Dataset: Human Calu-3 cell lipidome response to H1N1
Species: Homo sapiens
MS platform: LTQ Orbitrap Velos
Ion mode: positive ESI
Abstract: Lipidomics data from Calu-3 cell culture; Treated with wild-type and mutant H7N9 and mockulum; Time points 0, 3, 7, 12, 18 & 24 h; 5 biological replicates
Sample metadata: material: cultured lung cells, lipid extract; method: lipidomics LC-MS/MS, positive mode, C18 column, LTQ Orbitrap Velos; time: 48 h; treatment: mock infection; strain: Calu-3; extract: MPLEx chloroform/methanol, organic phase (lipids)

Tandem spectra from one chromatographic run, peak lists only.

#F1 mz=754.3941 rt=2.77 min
136.062 (100), 163.054 (4), 268.103 (16), 279.164 (5), 280.310 (5), 303.060 (6), 376.162 (15), 393.083 (7), 688.839 (6), 714.604 (6), 751.424 (5)

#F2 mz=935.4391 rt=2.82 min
319.158 (6), 375.197 (43), 431.212 (35), 487.270 (100)

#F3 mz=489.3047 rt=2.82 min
265.049 (4), 319.107 (8), 320.112 (29), 321.115 (28), 351.420 (2), 375.167 (13), 376.175 (58), 377.178 (100), 393.080 (2), 431.220 (3), 433.239 (7)

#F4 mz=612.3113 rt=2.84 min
126.022 (4), 319.109 (5), 375.172 (100), 431.234 (57), 487.296 (12)

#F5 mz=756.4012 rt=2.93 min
184.009 (6), 268.023 (100), 269.050 (87), 270.129 (31), 340.139 (6), 504.308 (6), 507.799 (8), 524.286 (10), 615.527 (7), 738.318 (19), 739.255 (27), 744.045 (7), 746.870 (7), 750.400 (8)

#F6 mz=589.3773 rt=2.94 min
400.315 (11), 460.147 (24), 487.474 (16), 524.486 (10), 548.211 (100), 554.351 (28), 570.801 (12), 571.507 (69), 572.295 (59), 573.472 (11), 575.359 (12), 579.929 (14), 580.974 (17), 582.276 (13)

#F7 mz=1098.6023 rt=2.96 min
422.347 (36), 826.297 (23), 880.349 (24), 928.229 (92), 1063.318 (100), 1072.327 (97), 1080.772 (62), 1084.421 (72), 1088.933 (41), 1092.397 (51)

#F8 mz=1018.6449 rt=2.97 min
573.495 (11), 709.559 (12), 717.738 (14), 750.796 (11), 884.610 (10), 904.545 (13), 914.723 (13), 916.550 (11), 951.778 (11), 960.483 (14), 962.379 (15), 984.081 (10), 1000.857 (100), 1001.676 (20)

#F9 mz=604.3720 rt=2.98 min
149.109 (7), 247.232 (12), 248.908 (11), 265.234 (100), 266.071 (14), 267.220 (25), 279.246 (8), 321.242 (12), 338.261 (9), 512.573 (9), 530.605 (9), 533.439 (9), 571.773 (9), 586.635 (10)

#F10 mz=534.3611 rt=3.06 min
432.214 (6), 433.264 (15), 488.252 (16), 489.286 (100), 499.317 (7), 516.328 (20), 517.257 (20), 525.637 (3)

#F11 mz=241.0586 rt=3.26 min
77.024 (20), 105.005 (2), 144.964 (6), 158.946 (100), 209.014 (3), 226.945 (62)

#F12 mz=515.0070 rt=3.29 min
104.992 (40), 128.953 (3), 186.995 (100), 202.969 (4), 268.998 (52)

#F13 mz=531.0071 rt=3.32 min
367.010 (30), 382.970 (6), 394.192 (6), 433.023 (24), 448.907 (100), 449.537 (12), 455.145 (6), 470.849 (6), 473.041 (28), 485.962 (8), 486.999 (99), 492.936 (13), 512.972 (9), 514.190 (8)

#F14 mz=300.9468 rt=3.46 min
136.981 (17), 173.042 (19), 176.003 (14), 199.177 (14), 218.936 (100), 240.871 (17), 255.131 (20), 257.256 (24), 259.090 (53), 269.204 (21), 273.180 (14), 282.164 (26), 283.148 (91), 300.949 (46)

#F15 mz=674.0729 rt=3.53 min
162.993 (11), 192.967 (8), 219.977 (13), 222.935 (20), 249.016 (11), 251.033 (9), 277.012 (100), 279.027 (14), 295.022 (12), 305.973 (10), 322.986 (12), 323.019 (92), 324.007 (11), 369.005 (25)

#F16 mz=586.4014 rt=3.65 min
384.299 (9), 399.984 (5), 411.131 (4), 417.188 (5), 422.163 (4), 458.163 (5), 470.719 (5), 471.651 (5), 487.335 (28), 496.349 (38), 497.334 (100), 543.416 (6), 568.080 (36), 569.150 (15)

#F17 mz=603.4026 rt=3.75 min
320.237 (18), 347.143 (31), 375.183 (18), 404.174 (12), 417.073 (32), 432.238 (28), 439.076 (18), 476.327 (46), 531.053 (13), 546.631 (95), 569.383 (15), 586.317 (19), 587.299 (37), 595.556 (100)

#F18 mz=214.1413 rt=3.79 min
114.061 (3), 138.102 (7), 144.100 (6), 150.199 (7), 152.063 (7), 154.176 (8), 158.049 (100), 169.066 (4), 178.110 (9), 179.126 (20), 182.119 (26), 186.146 (6), 196.253 (80), 197.144 (50)

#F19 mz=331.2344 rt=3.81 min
185.143 (100), 187.141 (6), 199.171 (21), 210.140 (7), 230.154 (3), 252.986 (9), 255.039 (3), 256.258 (17), 270.982 (3), 274.235 (4), 276.120 (5), 288.256 (5), 299.203 (2), 313.161 (6)

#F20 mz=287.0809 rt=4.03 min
176.982 (100), 183.092 (2), 184.166 (3), 195.993 (3), 211.143 (2), 213.036 (2), 225.019 (4), 226.989 (24), 243.135 (10), 255.009 (60), 257.066 (13), 269.267 (18), 270.236 (2)

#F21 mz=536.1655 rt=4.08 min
149.045 (63), 167.055 (14), 221.084 (12), 223.063 (10), 225.042 (4), 239.094 (5), 281.051 (85), 299.061 (100), 326.967 (4), 341.017 (13), 344.976 (25), 355.073 (3), 359.028 (17), 415.036 (48)

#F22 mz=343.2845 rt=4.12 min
118.994 (23), 199.182 (11), 201.167 (17), 213.124 (25), 228.081 (16), 231.193 (100), 240.239 (48), 243.149 (33), 269.268 (18), 285.219 (19), 299.289 (28), 311.168 (22), 325.246 (58), 326.285 (38)

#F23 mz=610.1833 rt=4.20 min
149.045 (17), 167.056 (5), 221.084 (29), 239.094 (10), 267.000 (2), 281.051 (14), 285.009 (25), 299.061 (20), 344.975 (5), 355.070 (100), 400.983 (9), 415.037 (9), 418.995 (7)

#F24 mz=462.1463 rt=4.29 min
147.056 (3), 290.010 (4), 304.137 (3), 333.128 (4), 377.092 (11), 382.097 (2), 399.210 (3), 404.149 (4), 417.271 (4), 430.223 (3), 444.247 (30), 445.187 (100), 446.140 (3), 452.776 (13)

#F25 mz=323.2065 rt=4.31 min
113.060 (20), 131.097 (30), 189.066 (45), 207.045 (21), 210.967 (20), 212.968 (8), 247.144 (51), 263.037 (14), 265.171 (53), 267.101 (7), 277.173 (14), 287.235 (7), 291.179 (10), 305.220 (100)

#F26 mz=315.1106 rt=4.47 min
117.078 (22), 147.051 (9), 187.114 (37), 207.216 (13), 212.115 (9), 236.994 (11), 239.125 (10), 241.066 (31), 254.975 (20), 269.152 (13), 271.030 (18), 277.066 (12), 283.210 (34), 297.193 (100)

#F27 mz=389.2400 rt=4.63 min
167.092 (9), 255.059 (43), 273.099 (34), 279.126 (9), 285.024 (10), 311.332 (13), 313.090 (18), 328.898 (30), 331.133 (34), 344.954 (36), 346.855 (18), 356.999 (19), 371.212 (100), 372.375 (70)

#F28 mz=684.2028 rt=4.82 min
149.045 (33), 167.055 (6), 221.084 (49), 225.042 (32), 239.095 (15), 281.050 (12), 285.009 (16), 299.060 (14), 341.017 (67), 355.070 (55), 359.028 (100), 400.983 (12), 429.088 (37), 475.003 (7)

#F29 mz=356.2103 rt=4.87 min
100.112 (1), 127.087 (2), 128.953 (2), 163.015 (1), 164.921 (2), 188.083 (2), 250.155 (58), 274.132 (4), 286.011 (2), 286.131 (66), 356.209 (100)

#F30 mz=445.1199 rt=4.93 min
295.197 (3), 296.960 (3), 313.115 (3), 325.365 (3), 340.982 (3), 347.019 (3), 359.327 (4), 360.028 (8), 371.197 (4), 385.234 (6), 400.976 (8), 427.043 (28), 429.092 (100), 436.915 (2)

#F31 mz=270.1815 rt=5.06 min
188.030 (32), 200.035 (100), 238.127 (6), 252.192 (14), 253.160 (8)

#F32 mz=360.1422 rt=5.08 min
213.955 (37), 222.965 (12), 247.067 (100), 255.114 (11), 275.030 (10), 276.096 (14), 290.189 (19), 300.922 (20), 302.073 (16), 310.062 (10), 315.935 (12), 325.153 (30), 342.163 (72), 343.247 (69)

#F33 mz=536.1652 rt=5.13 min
149.045 (65), 167.055 (16), 221.084 (15), 223.063 (10), 225.043 (3), 239.094 (4), 281.051 (74), 299.061 (100), 326.965 (3), 341.018 (9), 344.976 (29), 355.072 (3), 359.028 (15), 415.036 (40)

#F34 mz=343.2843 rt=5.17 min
101.054 (11), 119.039 (44), 199.251 (11), 201.113 (31), 212.995 (10), 231.092 (100), 240.192 (76), 243.134 (86), 255.182 (13), 283.160 (19), 297.299 (12), 315.043 (11), 325.138 (60), 326.205 (36)

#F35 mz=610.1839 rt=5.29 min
149.045 (15), 167.056 (3), 221.084 (26), 239.095 (11), 266.997 (3), 281.050 (13), 285.009 (25), 299.061 (17), 344.976 (5), 355.070 (100), 400.983 (12), 415.035 (10), 418.994 (6)

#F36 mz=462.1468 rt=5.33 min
292.080 (3), 358.174 (3), 377.050 (3), 386.040 (4), 390.151 (3), 392.089 (4), 400.136 (4), 402.118 (6), 404.202 (5), 418.157 (4), 439.846 (3), 444.078 (15), 445.134 (100), 453.056 (12)

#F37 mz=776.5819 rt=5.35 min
471.888 (5), 591.662 (100), 592.297 (6), 647.130 (5), 655.052 (8), 678.574 (18), 679.605 (10), 688.211 (7), 692.123 (9), 717.167 (7), 733.378 (7), 741.676 (9), 758.785 (14), 759.626 (19)

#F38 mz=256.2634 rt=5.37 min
159.129 (68), 169.190 (11), 182.073 (9), 196.095 (25), 196.983 (10), 198.838 (9), 210.173 (22), 211.998 (9), 220.245 (20), 221.180 (13), 224.256 (19), 228.189 (15), 238.154 (93), 239.148 (100)

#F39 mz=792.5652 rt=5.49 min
606.614 (23), 607.563 (100), 662.240 (15), 694.573 (33), 705.657 (26), 706.314 (15), 707.191 (21), 729.096 (16), 735.740 (18), 748.755 (15), 761.306 (15), 774.195 (38), 775.006 (23), 788.311 (20)

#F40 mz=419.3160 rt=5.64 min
71.088 (6), 127.123 (57), 148.980 (15), 265.122 (3), 274.267 (4), 275.071 (100), 293.195 (45), 359.034 (6), 360.946 (6), 375.019 (5), 375.971 (3), 384.289 (9), 401.112 (14), 402.177 (11)

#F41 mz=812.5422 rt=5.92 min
207.914 (100), 528.323 (6), 585.147 (4), 605.631 (77), 627.661 (71), 645.587 (9), 656.582 (10), 714.673 (54), 725.521 (86), 727.539 (5), 776.220 (7), 794.440 (9), 803.381 (9), 806.839 (7)

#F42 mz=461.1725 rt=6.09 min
113.066 (92), 273.041 (38), 291.132 (51), 303.145 (42), 331.155 (44), 376.080 (52), 381.108 (36), 389.331 (58), 400.944 (56), 403.345 (49), 416.947 (47), 443.025 (100), 444.312 (74), 452.499 (69)

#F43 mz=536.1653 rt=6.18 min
147.066 (4), 149.045 (62), 167.055 (15), 221.084 (13), 223.063 (11), 225.043 (5), 239.094 (5), 281.051 (86), 299.061 (100), 326.965 (5), 341.018 (11), 344.977 (31), 359.027 (18), 415.036 (51)

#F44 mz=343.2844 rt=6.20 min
95.855 (26), 98.043 (18), 105.034 (77), 112.895 (22), 138.993 (33), 143.010 (55), 240.232 (100), 253.926 (24), 257.100 (27), 328.093 (46)

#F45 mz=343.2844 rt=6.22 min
101.060 (9), 119.013 (28), 199.094 (9), 231.173 (89), 240.231 (22), 243.032 (100), 275.062 (14), 283.164 (12), 287.134 (12), 297.228 (9), 299.209 (19), 311.179 (14), 325.190 (76), 326.144 (23)

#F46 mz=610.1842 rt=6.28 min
149.045 (17), 167.055 (3), 221.084 (30), 239.095 (13), 266.999 (3), 281.051 (13), 285.009 (30), 299.062 (18), 344.976 (3), 355.070 (100), 400.985 (11), 415.036 (10), 418.994 (7)

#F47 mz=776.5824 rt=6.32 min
524.449 (5), 554.924 (7), 591.628 (100), 596.341 (7), 647.274 (12), 658.151 (5), 691.094 (13), 702.554 (7), 716.273 (8), 717.113 (10), 732.996 (13), 734.499 (10), 758.524 (36), 759.858 (12)

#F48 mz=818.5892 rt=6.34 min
456.276 (4), 465.334 (5), 475.023 (5), 505.336 (9), 633.683 (100), 659.738 (6), 674.362 (6), 681.998 (7), 688.354 (5), 720.639 (10), 731.695 (47), 758.339 (10), 775.725 (5), 800.674 (10)

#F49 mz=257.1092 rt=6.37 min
117.158 (5), 159.118 (7), 173.175 (7), 183.201 (9), 197.078 (32), 201.119 (9), 207.172 (7), 211.137 (8), 213.190 (11), 215.097 (15), 225.164 (12), 229.158 (12), 239.165 (100), 240.207 (6)

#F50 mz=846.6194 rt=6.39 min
562.383 (6), 564.190 (7), 661.638 (100), 749.435 (4), 759.705 (28), 761.796 (5), 784.242 (5), 802.200 (7), 804.812 (8), 810.333 (5), 824.364 (4), 828.203 (17), 829.064 (11), 840.210 (9)

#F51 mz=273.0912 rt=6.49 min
105.033 (2), 109.101 (2), 116.968 (4), 128.953 (2), 159.811 (1), 161.035 (1), 166.983 (1), 201.046 (7), 212.200 (6), 227.178 (2), 244.998 (2), 255.174 (10), 263.767 (1), 273.091 (100)

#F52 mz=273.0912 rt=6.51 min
147.179 (7), 151.025 (7), 157.128 (5), 160.922 (17), 209.991 (5), 213.140 (15), 215.203 (6), 227.178 (18), 231.261 (8), 241.155 (8), 245.153 (26), 255.153 (100), 256.172 (18), 271.203 (5)

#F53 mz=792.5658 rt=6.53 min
605.713 (6), 606.571 (8), 607.675 (100), 616.229 (5), 626.294 (5), 694.548 (31), 705.520 (48), 707.412 (19), 732.057 (5), 765.957 (6), 770.525 (17), 774.500 (24), 775.681 (14), 783.961 (8)

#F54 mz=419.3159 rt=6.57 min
127.120 (40), 149.000 (10), 275.111 (100), 293.184 (41), 303.188 (4), 359.274 (2), 360.101 (2), 361.231 (5), 373.376 (3), 375.050 (5), 376.038 (5), 384.145 (7), 401.235 (20), 402.226 (24)

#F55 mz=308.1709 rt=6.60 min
95.992 (4), 128.953 (6), 154.094 (4), 156.077 (7), 224.978 (18), 228.081 (5), 238.079 (100), 238.156 (12), 247.072 (31), 266.989 (65), 290.173 (15)

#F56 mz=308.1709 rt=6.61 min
117.057 (3), 188.064 (8), 233.095 (4), 238.129 (32), 246.112 (3), 247.015 (100), 250.068 (6), 263.981 (7), 267.050 (9), 272.094 (3), 276.010 (5), 280.208 (4), 290.152 (23), 291.169 (14)

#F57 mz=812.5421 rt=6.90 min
207.901 (93), 454.265 (17), 456.350 (4), 528.853 (6), 530.420 (5), 605.673 (76), 627.604 (57), 714.605 (55), 715.232 (2), 725.542 (100), 726.819 (11), 754.930 (3), 794.652 (9), 806.591 (5)

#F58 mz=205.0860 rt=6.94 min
121.008 (15), 133.115 (23), 137.048 (6), 141.149 (11), 147.136 (41), 149.105 (100), 149.961 (10), 164.046 (38), 175.050 (2), 177.135 (29), 187.059 (82), 188.004 (55)

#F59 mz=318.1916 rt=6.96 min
113.089 (10), 208.870 (8), 221.061 (9), 230.087 (7), 234.224 (5), 257.983 (23), 258.969 (10), 272.189 (12), 275.069 (17), 276.129 (8), 282.125 (10), 286.026 (10), 300.182 (46), 301.213 (100)

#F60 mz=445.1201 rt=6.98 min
273.051 (3), 341.171 (11), 359.387 (5), 362.933 (5), 365.270 (3), 369.178 (3), 382.734 (4), 384.369 (3), 385.151 (10), 386.995 (9), 401.046 (7), 427.068 (24), 427.992 (7), 429.094 (100)

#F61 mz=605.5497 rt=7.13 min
265.224 (24), 267.314 (14), 369.368 (5), 520.133 (10), 531.885 (6), 545.248 (9), 547.421 (11), 549.641 (8), 560.965 (7), 569.224 (6), 587.363 (10), 588.305 (23), 596.577 (10), 605.543 (100)

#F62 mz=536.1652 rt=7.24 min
147.066 (4), 149.045 (69), 167.055 (17), 221.083 (13), 223.063 (10), 225.043 (8), 239.094 (5), 281.051 (80), 299.061 (100), 326.965 (7), 341.017 (9), 344.976 (35), 359.028 (12), 415.036 (21)

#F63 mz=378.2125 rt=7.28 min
247.223 (18), 290.025 (11), 292.943 (18), 315.082 (11), 317.931 (49), 320.094 (27), 321.951 (17), 333.202 (19), 336.152 (15), 342.198 (17), 343.272 (24), 346.396 (15), 360.096 (100), 361.128 (37)

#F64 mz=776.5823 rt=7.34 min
467.770 (5), 496.374 (6), 573.525 (11), 591.677 (100), 592.288 (5), 647.207 (10), 678.516 (8), 689.890 (7), 702.396 (8), 748.116 (7), 753.295 (5), 756.470 (10), 758.527 (23), 759.303 (11)

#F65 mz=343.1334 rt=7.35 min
105.034 (60), 117.011 (7), 138.993 (11), 240.231 (47), 265.943 (10), 276.215 (7), 278.812 (7), 283.068 (17), 320.995 (100)

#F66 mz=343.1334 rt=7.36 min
105.059 (13), 119.125 (12), 221.075 (34), 227.232 (5), 231.192 (33), 240.202 (40), 243.024 (37), 269.233 (5), 283.037 (15), 285.069 (6), 297.157 (14), 299.053 (6), 325.149 (100), 326.224 (11)

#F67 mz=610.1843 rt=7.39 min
149.045 (48), 167.055 (10), 221.084 (60), 225.042 (8), 239.095 (30), 267.000 (10), 281.051 (34), 285.009 (97), 299.061 (43), 344.976 (19), 355.070 (100), 400.984 (24), 415.037 (8), 418.995 (19)

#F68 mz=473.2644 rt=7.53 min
297.093 (10), 388.108 (23), 397.216 (12), 413.144 (20), 415.331 (12), 417.365 (17), 427.159 (13), 429.087 (39), 431.348 (11), 432.082 (11), 439.320 (11), 455.096 (100), 456.078 (26), 464.768 (42)

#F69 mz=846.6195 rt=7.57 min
562.706 (5), 564.197 (5), 605.282 (4), 639.708 (5), 661.625 (100), 662.255 (8), 759.571 (23), 785.765 (4), 788.520 (4), 802.343 (4), 803.031 (7), 818.903 (4), 828.463 (8), 829.302 (9)

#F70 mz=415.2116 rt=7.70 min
119.012 (100), 126.939 (6), 133.062 (7), 227.064 (5), 247.222 (6), 277.115 (11), 279.081 (12), 295.120 (40), 341.142 (9), 355.232 (14), 371.051 (6), 383.216 (8), 397.129 (52), 398.195 (6)

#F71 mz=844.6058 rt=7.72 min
659.644 (100), 698.214 (5), 709.619 (4), 757.692 (24), 759.704 (4), 762.711 (4), 766.768 (4), 787.081 (7), 788.309 (4), 800.066 (6), 814.204 (4), 824.005 (6), 826.673 (27), 827.525 (8)

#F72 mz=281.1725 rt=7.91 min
179.193 (6), 183.229 (4), 203.137 (5), 205.111 (5), 207.240 (4), 221.180 (6), 222.252 (4), 225.216 (5), 235.243 (10), 239.136 (4), 245.237 (22), 249.214 (6), 253.263 (7), 263.256 (100)

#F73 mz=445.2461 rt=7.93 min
164.959 (8), 308.902 (8), 333.094 (10), 365.135 (6), 371.290 (10), 385.168 (30), 393.355 (6), 401.016 (17), 403.156 (14), 418.051 (6), 425.018 (14), 427.135 (32), 428.204 (18), 429.187 (100)

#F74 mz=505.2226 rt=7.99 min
299.056 (24), 365.130 (17), 420.000 (24), 420.934 (19), 431.010 (28), 445.070 (21), 446.033 (18), 461.000 (25), 463.405 (17), 475.705 (16), 487.209 (80), 488.263 (100), 489.072 (24), 496.601 (35)

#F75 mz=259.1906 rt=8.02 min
146.994 (35), 161.053 (21), 181.118 (13), 198.972 (13), 201.179 (10), 203.132 (22), 213.206 (14), 215.064 (13), 217.112 (14), 227.185 (29), 229.093 (14), 231.289 (10), 241.205 (100), 242.213 (33)

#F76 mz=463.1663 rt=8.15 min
179.047 (5), 275.008 (20), 351.039 (19), 407.102 (100), 463.163 (41)

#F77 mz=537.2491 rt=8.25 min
147.080 (77), 149.045 (91), 167.055 (18), 281.051 (69), 282.051 (73), 299.062 (99), 300.062 (100), 344.977 (19), 345.977 (22), 360.028 (16), 403.147 (24), 415.038 (17), 416.038 (56), 479.196 (45)

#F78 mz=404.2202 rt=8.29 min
123.128 (14), 284.196 (23), 305.779 (18), 344.045 (36), 351.212 (23), 360.129 (21), 368.204 (16), 369.315 (34), 385.337 (18), 386.149 (70), 387.238 (100), 395.382 (21), 396.072 (18), 404.216 (69)

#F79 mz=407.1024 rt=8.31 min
239.058 (4), 246.212 (2), 322.007 (5), 347.173 (4), 349.064 (3), 351.020 (100), 352.035 (3), 360.261 (2), 362.796 (8), 371.198 (3), 375.200 (2), 388.411 (5), 389.165 (40), 391.680 (3)

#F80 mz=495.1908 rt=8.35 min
211.054 (2), 369.271 (14), 385.264 (2), 439.113 (100), 477.251 (3)

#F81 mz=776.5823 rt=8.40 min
510.347 (8), 532.195 (8), 570.929 (7), 588.287 (9), 591.588 (100), 678.714 (14), 716.382 (8), 733.209 (9), 734.273 (9), 741.694 (12), 742.348 (7), 758.444 (10), 759.314 (14), 760.518 (8)

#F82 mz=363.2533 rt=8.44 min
99.050 (32), 148.942 (20), 195.191 (6), 247.038 (100), 257.313 (4), 265.047 (23), 301.135 (4), 303.047 (9), 305.016 (3), 319.014 (4), 320.998 (4), 331.118 (3), 345.186 (27), 346.233 (7)

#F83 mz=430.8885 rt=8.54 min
114.092 (3), 208.907 (11), 210.997 (5), 318.913 (51), 320.912 (100), 412.370 (7), 413.301 (4)

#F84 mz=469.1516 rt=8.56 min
297.160 (12), 321.240 (12), 362.094 (17), 384.130 (27), 409.122 (100), 411.042 (46), 425.344 (41), 426.294 (16), 433.339 (17), 438.908 (17), 442.162 (20), 451.334 (100), 452.405 (64), 453.529 (15)

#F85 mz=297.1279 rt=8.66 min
105.050 (18), 193.112 (6), 199.187 (3), 219.130 (20), 221.142 (5), 237.183 (4), 239.067 (4), 251.244 (8), 255.318 (5), 261.245 (14), 269.104 (8), 279.191 (100), 280.283 (3), 281.060 (4)

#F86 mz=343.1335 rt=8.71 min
104.985 (48), 207.176 (4), 221.073 (50), 223.025 (100), 231.142 (6), 240.188 (14), 243.036 (13), 269.190 (3), 283.167 (5), 297.123 (3), 313.276 (4), 315.095 (4), 325.224 (61), 326.189 (4)

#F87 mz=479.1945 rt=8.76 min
369.215 (12), 419.182 (2), 423.108 (100), 424.111 (2), 447.108 (7), 461.191 (3), 462.273 (3)

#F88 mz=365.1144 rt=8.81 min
94.021 (3), 105.033 (6), 155.047 (21), 203.053 (5), 210.986 (3), 223.075 (13), 246.065 (23), 247.072 (12), 253.750 (2), 260.081 (10), 337.031 (3), 337.122 (6), 347.106 (4), 365.112 (100)

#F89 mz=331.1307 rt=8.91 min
108.100 (4), 175.044 (60), 181.110 (8), 203.188 (7), 211.143 (5), 231.092 (26), 253.065 (39), 255.066 (24), 271.238 (18), 275.133 (100), 285.288 (10), 288.821 (4), 313.161 (25), 314.324 (6)

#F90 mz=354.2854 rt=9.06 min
103.041 (100), 175.055 (93), 266.984 (2), 310.002 (3), 336.359 (11), 337.226 (57)

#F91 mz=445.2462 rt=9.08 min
199.117 (3), 309.231 (3), 341.001 (7), 345.312 (4), 360.038 (3), 385.198 (11), 387.105 (3), 401.262 (3), 409.185 (3), 415.182 (8), 427.296 (19), 429.005 (100), 429.919 (4), 436.684 (16)
